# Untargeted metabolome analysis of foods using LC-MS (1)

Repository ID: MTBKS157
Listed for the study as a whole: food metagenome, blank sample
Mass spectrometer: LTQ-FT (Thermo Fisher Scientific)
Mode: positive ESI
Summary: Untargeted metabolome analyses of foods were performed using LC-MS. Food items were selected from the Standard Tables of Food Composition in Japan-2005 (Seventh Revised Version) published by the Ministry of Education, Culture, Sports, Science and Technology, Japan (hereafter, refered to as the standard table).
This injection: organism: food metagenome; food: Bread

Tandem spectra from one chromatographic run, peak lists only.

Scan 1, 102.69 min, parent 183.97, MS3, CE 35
# strong (> 20 %)
85.927; 125.000
# weak (≤ 20 %)
59.874; 166.108

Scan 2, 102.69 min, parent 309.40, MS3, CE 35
# strong (> 20 %)
94.821; 97.009; 109.082; 111.012; 121.190; 122.829; 132.985; 134.996; 136.980; 141.239; 175.189; 189.417; 191.159; 213.211; 227.382; 247.357; 300.881
# weak (≤ 20 %)
93.025; 124.909; 127.108; 149.052; 161.156; 165.033; 193.233; 204.982; 217.263; 221.291; 291.130

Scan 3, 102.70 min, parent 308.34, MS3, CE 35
# strong (> 20 %)
90.949; 94.934; 111.929; 125.220; 126.211; 140.052; 149.006; 186.222; 196.470; 210.095; 224.396; 227.006; 238.428; 252.417; 266.764

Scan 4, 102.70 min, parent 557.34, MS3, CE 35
# strong (> 20 %)
383.423; 437.372; 497.166
# weak (≤ 20 %)
170.900; 341.351; 515.512

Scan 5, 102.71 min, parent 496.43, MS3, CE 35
# strong (> 20 %)
419.423
# weak (≤ 20 %)
437.255; 478.499

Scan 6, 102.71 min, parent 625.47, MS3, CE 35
# strong (> 20 %)
373.271; 390.885
# weak (≤ 20 %)
371.534; 413.838

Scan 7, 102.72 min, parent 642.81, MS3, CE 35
# strong (> 20 %)
614.355

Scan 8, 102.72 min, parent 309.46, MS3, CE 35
# strong (> 20 %)
98.838; 109.132; 112.221; 113.124; 114.079; 125.298; 126.272; 127.239; 134.132; 138.049; 138.951; 144.916; 155.177; 156.317; 157.029; 164.153; 168.652; 180.228; 202.941; 207.246; 209.142; 227.187; 247.187; 248.275; 265.392; 273.051; 281.147; 291.258

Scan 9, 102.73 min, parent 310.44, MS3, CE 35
# strong (> 20 %)
90.809; 108.053; 110.002; 121.148; 122.290; 136.107; 138.670; 140.122; 162.203; 176.240; 192.007; 199.058; 213.142; 218.399; 226.996; 228.117; 232.262; 241.505; 247.452; 248.319; 274.105
# weak (≤ 20 %)
125.840; 142.100; 150.057; 154.796; 158.196; 192.938; 197.224

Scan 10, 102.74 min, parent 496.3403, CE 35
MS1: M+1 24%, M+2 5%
# strong (> 20 %)
184.041; 478.405

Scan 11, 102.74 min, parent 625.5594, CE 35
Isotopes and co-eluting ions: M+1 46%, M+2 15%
# strong (> 20 %)
369.286; 551.623; 569.204; 589.288
# weak (≤ 20 %)
311.243; 351.267; 373.283; 568.449; 575.555; 590.382; 607.627

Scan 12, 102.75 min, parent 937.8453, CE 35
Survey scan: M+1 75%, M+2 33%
# strong (> 20 %)
625.468; 642.835
# weak (≤ 20 %)
373.351; 429.393; 665.859; 863.831

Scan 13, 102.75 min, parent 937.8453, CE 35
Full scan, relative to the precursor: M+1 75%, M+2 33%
# strong (> 20 %)
625.496; 626.464; 642.912
# weak (≤ 20 %)
373.191; 374.309; 429.258; 430.259; 643.979; 665.462; 666.193; 666.953; 863.776; 864.935

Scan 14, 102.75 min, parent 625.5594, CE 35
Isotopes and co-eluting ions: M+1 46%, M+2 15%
# strong (> 20 %)
369.260; 551.553; 552.534; 569.205
# weak (≤ 20 %)
291.115; 311.146; 351.362; 352.362; 370.316; 373.280; 568.308; 570.406; 591.020; 608.471

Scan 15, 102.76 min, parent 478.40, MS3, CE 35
# strong (> 20 %)
419.251
# weak (≤ 20 %)
163.090; 180.966; 283.306; 295.207

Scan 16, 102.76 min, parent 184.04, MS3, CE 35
# strong (> 20 %)
86.004; 125.010
# weak (≤ 20 %)
60.044; 70.831; 166.016

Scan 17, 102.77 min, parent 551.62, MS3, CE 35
# strong (> 20 %)
295.351; 299.335; 317.284; 535.549
# weak (≤ 20 %)
219.292; 223.399; 238.839; 242.906; 297.303; 312.903; 340.220; 341.415; 415.319; 495.748

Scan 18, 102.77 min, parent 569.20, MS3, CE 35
# strong (> 20 %)
513.647

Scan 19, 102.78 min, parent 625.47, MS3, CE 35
# strong (> 20 %)
373.268
# weak (≤ 20 %)
371.437; 389.379; 390.841; 414.135; 551.429

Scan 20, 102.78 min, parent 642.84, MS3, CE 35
# strong (> 20 %)
191.421

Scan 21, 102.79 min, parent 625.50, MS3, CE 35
# strong (> 20 %)
373.299; 390.979
# weak (≤ 20 %)
177.739; 414.029; 499.754

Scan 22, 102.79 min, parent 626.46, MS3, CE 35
# strong (> 20 %)
373.237; 374.340; 391.000
# weak (≤ 20 %)
355.312; 371.392; 389.179; 391.962; 414.209

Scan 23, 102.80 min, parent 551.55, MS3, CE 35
# strong (> 20 %)
299.327; 317.202; 535.420
# weak (≤ 20 %)
165.260; 185.291; 197.135; 210.804; 225.243; 239.147; 268.978; 295.236; 297.547; 300.499; 359.224; 373.205; 380.487; 473.668; 481.310; 495.542; 533.703; 536.553

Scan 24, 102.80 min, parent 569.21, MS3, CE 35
# strong (> 20 %)
206.934; 340.433

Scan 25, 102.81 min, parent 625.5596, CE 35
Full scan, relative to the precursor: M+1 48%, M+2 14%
# strong (> 20 %)
369.315; 551.598; 569.166; 589.254; 590.241
# weak (≤ 20 %)
293.289; 299.235; 311.333; 327.239; 351.407; 383.161; 467.387; 568.535; 572.632; 606.638; 607.634

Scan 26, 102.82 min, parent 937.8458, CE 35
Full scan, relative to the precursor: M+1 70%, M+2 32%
# strong (> 20 %)
625.588
# weak (≤ 20 %)
373.309; 429.407; 624.968; 642.128; 642.986; 665.438; 666.226; 863.863

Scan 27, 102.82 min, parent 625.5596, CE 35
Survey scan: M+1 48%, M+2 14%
# strong (> 20 %)
351.201; 369.312; 551.525; 552.650; 569.139; 570.147
# weak (≤ 20 %)
309.277; 311.269; 352.239; 368.700; 370.392; 590.223

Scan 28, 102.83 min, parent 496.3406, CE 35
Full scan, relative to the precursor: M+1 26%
# strong (> 20 %)
183.999; 478.398

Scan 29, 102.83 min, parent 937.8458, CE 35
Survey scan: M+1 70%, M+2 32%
# strong (> 20 %)
625.502; 626.485; 643.001
# weak (≤ 20 %)
373.241; 429.377; 642.088; 644.124; 665.815; 666.945; 863.827; 864.832

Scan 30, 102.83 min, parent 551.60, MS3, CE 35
# strong (> 20 %)
295.453; 299.298; 535.562
# weak (≤ 20 %)
168.751; 251.199; 269.511; 313.150; 317.167; 330.642; 380.316; 536.184
